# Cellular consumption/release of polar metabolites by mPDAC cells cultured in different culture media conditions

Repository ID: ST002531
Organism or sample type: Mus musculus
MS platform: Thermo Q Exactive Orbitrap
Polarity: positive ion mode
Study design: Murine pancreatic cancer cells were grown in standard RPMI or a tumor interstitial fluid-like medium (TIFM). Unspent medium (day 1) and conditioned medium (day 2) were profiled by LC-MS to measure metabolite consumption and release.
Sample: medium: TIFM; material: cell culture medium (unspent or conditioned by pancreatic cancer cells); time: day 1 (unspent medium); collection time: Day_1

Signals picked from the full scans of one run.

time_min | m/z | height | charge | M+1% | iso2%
8.12 | 526.102 | 2.0e5 | - | - | -
8.12 | 692.168 | 1.2e5 | - | - | -
8.14 | 667.303 | 4.8e5 | - | - | -
8.14 | 167.121 | 1.5e5 | - | - | -
8.14 | 433.243 | 1.4e5 | - | - | -
8.14 | 290.270 | 1.2e5 | - | - | -
8.14 | 508.223 | 1.1e5 | - | - | -
8.14 | 335.159 | 1.1e5 | - | - | -
8.16 | 139.098 | 9.2e5 | - | - | -
8.16 | 449.120 | 7.5e5 | - | - | -
8.16 | 556.235 | 5.1e5 | - | - | -
8.16 | 140.082 | 5.0e5 | - | - | -
8.16 | 505.263 | 3.8e5 | - | - | -
8.16 | 360.124 | 3.4e5 | - | - | -
8.16 | 674.292 | 2.9e5 | - | - | -
8.16 | 423.124 | 2.9e5 | - | - | -
8.16 | 366.187 | 2.3e5 | - | - | -
8.16 | 614.190 | 2.0e5 | - | - | -
8.16 | 140.069 | 1.8e5 | - | - | -
8.16 | 504.266 | 1.8e5 | - | - | -
8.16 | 366.132 | 1.7e5 | - | - | -
8.16 | 673.293 | 1.5e5 | - | - | -
8.16 | 271.143 | 1.4e5 | - | - | -
8.16 | 215.095 | 1.4e5 | - | - | -
8.16 | 168.069 | 1.2e5 | - | - | -
8.16 | 80.392 | 9.6e4 | - | - | -
8.18 | 322.169 | 6.4e5 | - | - | -
8.18 | 122.072 | 6.4e5 | - | - | -
8.18 | 74.097 | 6.3e5 | - | - | -
8.18 | 343.147 | 3.6e5 | - | - | -
8.18 | 675.288 | 3.5e5 | - | - | -
8.18 | 182.072 | 2.6e5 | - | - | -
8.18 | 193.095 | 2.5e5 | - | - | -
8.18 | 342.195 | 2.5e5 | - | - | -
8.18 | 638.022 | 2.2e5 | - | - | -
8.18 | 195.089 | 1.8e5 | - | - | -
8.18 | 216.067 | 1.8e5 | - | - | -
8.18 | 181.109 | 1.7e5 | - | - | -
8.18 | 176.140 | 1.5e5 | - | - | -
8.18 | 304.158 | 1.4e5 | - | - | -
8.18 | 603.162 | 1.1e5 | - | - | -
8.18 | 281.091 | 1.1e5 | - | - | -
8.18 | 245.150 | 9.6e4 | - | - | -
8.18 | 427.138 | 9.4e4 | - | - | -
8.18 | 443.142 | 8.7e4 | - | - | -
8.18 | 119.963 | 8.2e4 | - | - | -
8.20 | 444.165 | 6.6e5 | - | - | -
8.20 | 278.097 | 4.0e5 | - | - | -
8.20 | 503.243 | 3.6e5 | - | - | -
8.20 | 337.161 | 3.5e5 | - | - | -
8.20 | 305.154 | 3.3e5 | - | - | -
8.20 | 170.093 | 3.2e5 | - | - | -
8.20 | 448.125 | 3.2e5 | - | - | -
8.20 | 226.046 | 2.8e5 | - | - | -
8.20 | 104.061 | 1.8e5 | - | - | -
8.20 | 285.049 | 1.7e5 | - | - | -
8.20 | 613.193 | 1.6e5 | - | - | -
8.20 | 164.071 | 1.4e5 | - | - | -
8.20 | 495.138 | 1.3e5 | - | - | -
8.20 | 608.213 | 1.0e5 | - | - | -
8.20 | 287.144 | 9.3e4 | - | - | -
8.20 | 188.447 | 9.1e4 | - | - | -
8.20 | 164.092 | 8.9e4 | - | - | -
8.20 | 151.097 | 7.6e4 | - | - | -
8.20 | 74.539 | 6.6e4 | - | - | -
8.22 | 191.112 | 9.9e5 | - | - | -
8.22 | 443.169 | 3.5e5 | - | - | -
8.22 | 426.228 | 3.4e5 | - | - | -
8.22 | 183.079 | 2.6e5 | - | - | -
8.22 | 212.084 | 2.5e5 | - | - | -
8.22 | 391.163 | 2.5e5 | - | - | -
8.22 | 262.067 | 1.5e5 | - | - | -
8.22 | 588.195 | 1.3e5 | - | - | -
8.22 | 306.182 | 1.3e5 | - | - | -
8.22 | 227.133 | 1.2e5 | - | - | -
8.22 | 104.067 | 1.1e5 | - | - | -
8.22 | 361.030 | 1.0e5 | - | - | -
8.22 | 257.169 | 8.6e4 | - | - | -
8.22 | 607.216 | 6.5e4 | - | - | -
8.22 | 264.160 | 5.9e4 | - | - | -
8.24 | 147.044 | 8.2e5 | - | - | -
8.24 | 123.044 | 5.9e5 | - | - | -
8.24 | 250.052 | 3.0e5 | - | - | -
8.24 | 214.100 | 2.6e5 | - | - | -
8.24 | 393.170 | 2.5e5 | - | - | -
8.24 | 119.050 | 2.5e5 | - | - | -
8.24 | 164.101 | 2.4e5 | - | - | -
8.24 | 275.105 | 2.3e5 | - | - | -
8.24 | 170.129 | 1.4e5 | - | - | -
8.24 | 106.046 | 1.3e5 | - | - | -
8.24 | 353.126 | 1.1e5 | - | - | -
8.24 | 188.071 | 1.0e5 | - | - | -
8.24 | 262.125 | 8.2e4 | - | - | -
8.24 | 187.108 | 8.1e4 | - | - | -
8.24 | 174.097 | 6.9e4 | - | - | -
8.24 | 356.373 | 6.4e4 | - | - | -
8.26 | 223.108 | 7.5e5 | - | - | -
8.26 | 258.053 | 3.2e5 | - | - | -
8.26 | 163.054 | 2.6e5 | - | - | -
8.26 | 212.106 | 2.1e5 | - | - | -
8.26 | 302.148 | 1.6e5 | - | - | -
8.26 | 206.082 | 1.5e5 | - | - | -
8.26 | 158.082 | 1.1e5 | - | - | -
8.26 | 91.054 | 9.8e4 | - | - | -
8.26 | 118.066 | 9.2e4 | - | - | -
8.28 | 283.053 | 5.3e5 | - | - | -
8.28 | 362.026 | 4.5e5 | - | - | -
8.28 | 330.179 | 1.2e5 | - | - | -
8.30 | 291.169 | 6.8e5 | - | - | -
8.30 | 267.119 | 3.8e5 | - | - | -
8.30 | 313.177 | 1.6e5 | - | - | -
8.30 | 229.200 | 6.8e4 | - | - | -
8.32 | 261.122 | 5.6e5 | - | - | -
8.32 | 305.177 | 4.9e5 | - | - | -
8.32 | 280.166 | 1.5e5 | - | - | -
8.32 | 332.186 | 1.4e5 | - | - | -
8.32 | 305.034 | 1.0e5 | - | - | -
8.34 | 136.043 | 1.4e5 | - | - | -
8.38 | 315.159 | 3.1e5 | - | - | -
8.40 | 424.001 | 6.2e5 | - | - | -
8.40 | 148.097 | 3.8e5 | - | - | -
8.40 | 95.061 | 3.1e5 | - | - | -
8.40 | 136.105 | 2.4e5 | - | - | -
8.42 | 469.806 | 3.0e5 | - | - | -
8.44 | 188.447 | 3.7e5 | - | - | -
8.44 | 411.563 | 3.5e5 | - | - | -
8.44 | 294.444 | 3.3e5 | - | - | -
8.44 | 115.970 | 2.8e5 | - | - | -
8.44 | 287.221 | 2.5e5 | - | - | -
8.44 | 102.889 | 2.2e5 | - | - | -
8.44 | 90.043 | 2.1e5 | - | - | -
8.46 | 159.501 | 1.0e6 | - | - | -
8.46 | 221.126 | 8.3e5 | - | - | -
8.46 | 637.996 | 5.9e5 | - | - | -
8.46 | 271.363 | 5.0e5 | - | - | -
8.46 | 523.457 | 4.5e5 | - | - | -
8.46 | 224.267 | 3.7e5 | - | - | -
8.46 | 159.560 | 3.6e5 | - | - | -
8.46 | 216.327 | 3.5e5 | - | - | -
8.46 | 102.092 | 3.5e5 | - | - | -
8.46 | 168.776 | 3.5e5 | - | - | -
8.46 | 197.556 | 3.3e5 | - | - | -
8.46 | 301.950 | 3.3e5 | - | - | -
8.46 | 119.329 | 3.2e5 | - | - | -
8.46 | 180.160 | 3.1e5 | - | - | -
8.46 | 245.197 | 3.1e5 | - | - | -
8.46 | 395.816 | 2.9e5 | - | - | -
8.46 | 97.534 | 2.8e5 | - | - | -
8.46 | 144.157 | 2.8e5 | - | - | -
8.46 | 149.337 | 2.6e5 | - | - | -
8.46 | 108.151 | 2.6e5 | - | - | -
8.46 | 74.226 | 2.6e5 | - | - | -
8.46 | 312.402 | 2.6e5 | - | - | -
8.46 | 133.073 | 2.5e5 | - | - | -
8.46 | 130.864 | 2.5e5 | - | - | -
8.46 | 104.427 | 2.5e5 | - | - | -
8.46 | 81.562 | 2.4e5 | - | - | -
8.46 | 72.399 | 2.3e5 | - | - | -
8.46 | 121.900 | 2.2e5 | - | - | -
8.46 | 277.200 | 2.2e5 | - | - | -
8.46 | 74.852 | 2.1e5 | - | - | -
8.46 | 119.963 | 2.1e5 | - | - | -
8.46 | 98.002 | 2.0e5 | - | - | -
8.47 | 335.018 | 5.9e5 | - | - | -
8.47 | 865.323 | 5.0e5 | - | - | -
8.47 | 662.504 | 4.4e5 | - | - | -
8.47 | 523.468 | 4.3e5 | - | - | -
8.47 | 384.157 | 4.3e5 | - | - | -
8.47 | 85.029 | 3.6e5 | - | - | -
8.47 | 256.783 | 3.6e5 | - | - | -
8.47 | 250.890 | 3.6e5 | - | - | -
8.47 | 469.815 | 3.5e5 | - | - | -
8.47 | 341.052 | 3.5e5 | - | - | -
8.47 | 294.449 | 3.4e5 | - | - | -
8.47 | 92.482 | 3.3e5 | - | - | -
8.47 | 221.039 | 3.3e5 | - | - | -
8.47 | 138.029 | 3.0e5 | - | - | -
8.47 | 96.145 | 2.8e5 | - | - | -
8.47 | 86.420 | 2.8e5 | - | - | -
8.47 | 128.709 | 2.6e5 | - | - | -
8.47 | 125.920 | 2.6e5 | - | - | -
8.47 | 94.785 | 2.4e5 | - | - | -
8.47 | 73.611 | 2.3e5 | - | - | -
8.47 | 85.261 | 2.3e5 | - | - | -
8.47 | 88.780 | 2.2e5 | - | - | -
8.47 | 133.820 | 2.2e5 | - | - | -
8.47 | 99.431 | 2.2e5 | - | - | -
8.47 | 85.217 | 2.0e5 | - | - | -
8.47 | 74.540 | 1.9e5 | - | - | -
8.47 | 74.231 | 1.9e5 | - | - | -
8.47 | 90.458 | 1.7e5 | - | - | -
8.47 | 113.828 | 1.7e5 | - | - | -
8.47 | 82.647 | 1.7e5 | - | - | -
8.49 | 86.060 | 6.4e5 | - | - | -
8.49 | 148.043 | 4.7e5 | - | - | -
8.49 | 350.416 | 3.8e5 | - | - | -
8.49 | 159.441 | 3.8e5 | - | - | -
8.49 | 159.557 | 3.7e5 | - | - | -
8.49 | 162.563 | 3.7e5 | - | - | -
8.49 | 384.583 | 3.6e5 | - | - | -
